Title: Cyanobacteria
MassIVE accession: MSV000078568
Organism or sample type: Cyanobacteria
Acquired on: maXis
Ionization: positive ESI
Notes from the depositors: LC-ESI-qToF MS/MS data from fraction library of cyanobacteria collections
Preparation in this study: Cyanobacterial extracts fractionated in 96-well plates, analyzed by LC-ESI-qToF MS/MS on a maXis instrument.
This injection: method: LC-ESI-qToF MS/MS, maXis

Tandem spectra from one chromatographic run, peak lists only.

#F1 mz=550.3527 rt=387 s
138.064 20
139.067 21
188.067 20
204.107 20
208.078 26
236.072 28
264.126 21
272.947 21
277.163 67
278.172 27
315.120 22
332.188 23
340.180 23
372.242 29
409.290 21
519.490 23
548.333 95
550.357 100

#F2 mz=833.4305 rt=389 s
129.099 3
175.954 3
211.126 3
226.171 3
262.908 3
288.163 3
315.102 3
419.271 3
469.215 4
640.277 4
648.353 4
717.363 4
725.335 4
758.393 4
759.416 4
799.393 3
831.491 4
833.430 100

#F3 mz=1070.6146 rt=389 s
107.088 8
146.992 7
161.102 7
180.051 9
259.120 9
375.247 8
398.198 9
464.299 8
499.821 8
544.770 11
582.395 8
618.354 8
644.391 8
649.347 10
852.497 10
1026.604 11
1068.512 11
1070.618 100

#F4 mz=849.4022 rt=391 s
99.040 7
203.105 10
211.141 7
249.062 7
306.953 7
311.197 7
395.241 8
419.271 8
422.120 8
442.255 7
460.272 8
464.852 7
484.188 9
524.305 7
643.169 9
745.913 8
846.373 10
849.404 100

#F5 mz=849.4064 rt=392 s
137.088 9
200.087 8
277.109 9
344.186 9
370.190 9
383.187 10
383.226 9
402.195 9
403.209 9
513.790 10
521.778 9
616.851 10
638.157 13
643.094 8
644.189 10
750.349 10
823.657 10
849.400 100

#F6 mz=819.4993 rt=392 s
119.085 9
147.074 9
153.066 11
165.039 9
180.102 10
187.113 9
268.970 10
360.181 9
373.198 9
419.287 14
443.218 9
482.847 9
596.412 9
610.309 9
620.177 11
637.333 9
817.589 9
819.494 100

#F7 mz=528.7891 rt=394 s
101.058 13
196.137 13
221.127 14
239.008 12
338.252 15
371.156 12
432.218 18
462.298 15
474.738 12
476.362 14
492.386 24
494.284 14
508.344 18
510.363 18
525.792 30
526.809 21
527.240 20
528.786 100

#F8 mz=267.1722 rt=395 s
111.854 14
117.059 16
179.038 14
181.121 13
182.064 20
183.074 12
187.061 12
192.084 12
204.949 12
216.012 15
217.128 17
220.079 22
236.204 12
238.091 54
244.124 14
251.197 14
256.147 13
267.173 100

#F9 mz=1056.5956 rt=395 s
226.952 9
318.077 8
373.118 8
390.141 7
394.296 7
444.170 7
493.753 10
495.315 8
506.226 9
510.327 8
521.306 8
810.029 9
1026.593 18
1027.592 20
1028.582 8
1052.391 8
1054.579 65
1056.593 100

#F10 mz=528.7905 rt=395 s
105.068 6
139.114 6
152.073 4
180.096 6
196.133 6
199.119 5
255.135 4
303.122 4
414.162 5
432.208 4
435.740 7
439.197 6
483.188 6
488.272 4
492.379 4
493.384 6
511.359 7
528.788 100

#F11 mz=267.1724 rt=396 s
46.923 3
104.092 3
116.157 3
127.079 3
134.069 3
138.043 3
143.841 3
145.003 3
145.927 3
151.073 4
152.062 4
155.084 3
155.104 3
167.150 3
194.064 3
203.141 3
238.090 10
267.172 100

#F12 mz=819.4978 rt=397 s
171.081 7
188.059 7
232.169 7
250.089 7
356.918 7
369.211 7
371.141 7
435.742 7
446.244 7
514.152 7
529.287 8
529.755 8
529.787 8
602.307 8
695.367 7
696.355 8
755.472 7
819.496 100
